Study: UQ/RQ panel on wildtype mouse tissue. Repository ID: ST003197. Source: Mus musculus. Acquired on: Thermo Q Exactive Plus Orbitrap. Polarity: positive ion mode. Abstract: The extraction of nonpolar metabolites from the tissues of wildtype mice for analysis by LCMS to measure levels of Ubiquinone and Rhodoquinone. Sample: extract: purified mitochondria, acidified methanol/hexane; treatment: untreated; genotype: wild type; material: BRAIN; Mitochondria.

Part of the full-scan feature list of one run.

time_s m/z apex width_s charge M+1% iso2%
74 658.511 7.4e4 6 - - -
74 615.483 4.3e4 5 - - -
75 822.467 3.5e4 1 - - -
75 803.568 2.9e4 3 - - -
75 863.572 4.0e4 2 - - -
75 841.553 3.8e4 13 - - -
75 822.623 3.2e4 10 - - -
75 797.582 3.1e4 3 - - -
75 828.541 4.4e4 2 - - -
75 908.607 2.8e4 1 - - -
75 802.687 3.5e4 12 - - -
75 822.459 3.4e4 2 - - -
75 957.524 3.3e4 19 - - -
76 733.595 8.8e4 17 - - -
76 877.501 3.2e4 1 - - -
76 903.594 3.6e4 2 - - -
76 908.619 2.9e4 3 - - -
76 882.475 3.4e4 9 - - -
76 831.497 4.1e4 3 - - -
76 834.237 3.1e4 4 - - -
76 606.552 3.0e4 36 - - -
76 764.503 5.2e4 7 - - -
76 848.638 3.6e4 3 - - -
76 874.475 3.0e4 3 - - -
77 708.501 3.0e4 13 - - -
77 885.548 9.8e4 199 - - -
78 876.508 4.8e4 1 1 66 -
78 764.524 4.3e4 4 - - -
78 759.561 1.2e5 1 - - -
78 828.549 4.4e4 1 - - -
78 943.487 3.0e4 5 - - -
78 844.491 3.3e4 2 - - -
78 822.633 2.8e4 3 - - -
79 864.529 3.7e4 14 - - -
79 877.501 3.5e4 11 1 58 -
79 804.582 5.9e4 3 1 43 -
79 931.517 3.2e4 2 - - -
79 692.532 3.2e4 1 - - -
79 631.554 3.5e4 2 - - -
79 886.543 4.9e4 14 - - -
79 854.580 4.1e4 17 - - -
80 803.574 3.2e4 13 - - -
80 876.515 5.0e4 3 - - -
80 892.497 3.5e4 11 - - -
80 797.589 3.3e4 5 - - -
80 880.606 6.1e4 169 - - -
80 831.497 4.0e4 3 - - -
80 867.444 3.0e4 4 - - -
80 822.618 2.9e4 3 - - -
80 883.508 2.8e4 6 - - -
81 856.508 5.0e4 3 - - -
81 802.712 3.8e4 1 - - -
81 834.514 8.6e4 20 - - -
81 834.237 3.0e4 2 - - -
81 844.477 3.0e4 1 - - -
81 850.480 4.0e4 5 - - -
81 846.471 3.2e4 4 - - -
81 853.508 3.1e4 4 - - -
81 863.569 3.8e4 7 - - -
81 834.262 2.9e4 4 - - -
81 777.268 2.8e4 9 - - -
81 874.475 2.7e4 1 - - -
81 903.590 2.9e4 2 - - -
81 797.580 2.8e4 3 - - -
82 818.597 3.1e4 2 - - -
83 828.532 3.7e4 2 - - -
83 764.522 3.6e4 1 - - -
83 831.474 4.6e4 4 - - -
83 861.532 3.7e4 6 - - -
83 908.641 3.2e4 4 - - -
83 913.567 2.9e4 2 - - -
83 886.543 4.0e4 3 - - -
83 862.502 3.1e4 1 - - -
83 856.507 4.6e4 13 - - -
84 716.551 1.0e5 3 1 38 -
84 797.588 3.3e4 4 - - -
84 874.488 3.3e4 6 - - -
84 876.518 5.2e4 2 - - -
84 882.465 3.1e4 1 - - -
84 943.483 2.8e4 3 - - -
85 759.561 1.2e5 7 - - -
85 863.564 3.6e4 6 - - -
85 610.182 4.8e4 200 - - -
85 822.485 2.8e4 7 - - -
86 828.542 4.3e4 13 - - -
86 692.524 2.7e4 15 - - -
86 903.596 3.1e4 3 - - -
86 886.544 4.5e4 3 - - -
86 884.540 1.1e5 160 - - -
86 828.547 4.1e4 1 - - -
86 631.551 3.8e4 18 - - -
86 733.596 8.3e4 7 - - -
87 867.442 2.9e4 1 - - -
87 672.525 1.3e5 3 1 45 -
87 804.566 4.4e4 21 - - -
87 834.524 9.5e4 7 - - -
87 834.238 2.7e4 6 - - -
87 834.515 7.5e4 1 - - -
87 903.568 2.7e4 2 - - -
88 831.496 4.4e4 19 - - -
88 882.474 3.0e4 1 - - -
88 802.563 6.6e4 89 - - -
88 797.584 2.9e4 16 - - -
88 876.521 4.8e4 1 - - -
88 834.263 3.1e4 2 - - -
88 882.499 2.8e4 2 - - -
88 867.469 2.8e4 3 - - -
89 943.482 2.8e4 9 - - -
89 886.544 4.3e4 7 - - -
89 908.636 3.1e4 8 - - -
89 862.664 4.0e4 1 - - -
89 759.561 1.2e5 3 - - -
90 931.535 2.8e4 8 - - -
90 882.481 3.1e4 2 - - -
90 835.520 4.8e4 33 - - -
90 822.639 2.8e4 2 - - -
90 877.509 2.9e4 3 1 79 -
90 759.579 1.0e5 1 - - -
90 733.596 7.9e4 13 - - -
91 764.524 4.6e4 3 - - -
91 861.534 3.9e4 6 - - -
91 876.515 4.6e4 2 - - -
91 834.238 2.7e4 1 - - -
92 903.595 3.1e4 3 - - -
92 834.261 2.8e4 1 - - -
92 819.607 3.0e4 5 - - -
92 818.592 6.0e4 24 - - -
92 844.485 2.7e4 2 - - -
92 858.513 5.9e4 63 - - -
92 892.501 3.1e4 2 - - -
93 835.531 4.8e4 2 - - -
93 764.504 4.6e4 1 - - -
93 759.562 1.2e5 7 - - -
94 772.586 4.6e4 21 - - -
94 882.478 3.0e4 3 - - -
94 892.492 2.9e4 1 - - -
95 828.548 3.8e4 5 - - -
95 764.524 4.1e4 2 - - -
95 882.498 3.0e4 1 - - -
95 803.575 3.3e4 45 - - -
96 802.687 3.6e4 27 - - -
97 942.466 2.7e4 1 - - -
97 886.543 4.4e4 5 - - -
97 856.502 4.5e4 6 - - -
97 764.503 4.3e4 1 - - -
97 834.258 3.2e4 3 - - -
98 833.592 2.9e4 20 - - -
98 616.175 6.3e4 8 1 40 -
98 764.523 3.7e4 1 - - -
98 835.522 5.6e4 41 - - -
98 908.631 3.3e4 2 - - -
98 882.497 3.6e4 1 - - -
99 913.594 3.4e4 21 - - -
99 733.609 7.8e4 1 - - -
99 931.516 2.8e4 2 - - -
99 876.522 4.4e4 3 - - -
100 834.238 2.8e4 5 - - -
100 828.536 2.9e4 1 - - -
101 834.523 9.1e4 14 - - -
101 886.560 3.9e4 2 - - -
101 877.502 2.7e4 3 - - -
101 882.472 2.7e4 1 - - -
102 828.546 3.6e4 2 - - -
102 764.504 4.2e4 3 - - -
102 854.586 3.4e4 17 - - -
102 844.526 4.2e4 5 - - -
102 846.511 2.8e4 1 - - -
103 957.527 2.9e4 14 - - -
103 686.543 6.8e4 3 1 47 -
103 892.500 3.3e4 4 - - -
103 835.497 5.7e4 2 - - -
103 832.585 5.3e4 6 - - -
103 886.546 4.3e4 2 - - -
103 944.477 3.6e4 8 1 69 -
103 876.520 4.6e4 2 - - -
103 831.495 3.4e4 2 - - -
104 943.481 3.6e4 13 - - -
104 733.596 7.7e4 3 - - -
104 832.472 2.8e4 9 - - -
104 942.476 3.5e4 15 - - -
104 834.260 2.9e4 2 - - -
104 834.513 8.6e4 2 - - -
104 828.517 3.9e4 2 - - -
104 861.532 5.3e4 32 - - -
105 878.491 3.0e4 4 - - -
105 860.518 8.1e4 109 - - -
105 811.617 6.4e4 3 - - -
105 834.515 8.7e4 2 - - -
105 864.531 3.0e4 21 - - -
105 776.795 3.0e4 15 - - -
106 833.476 3.4e4 22 - - -
106 913.591 3.4e4 10 - - -
106 862.509 3.1e4 15 - - -
106 926.523 4.0e4 5 - - -
106 846.470 2.8e4 2 - - -
106 834.258 3.1e4 1 - - -
106 623.503 3.1e4 10 1 39 -
106 886.545 4.1e4 2 - - -
106 882.479 3.5e4 7 - - -
106 850.480 4.5e4 34 - - -
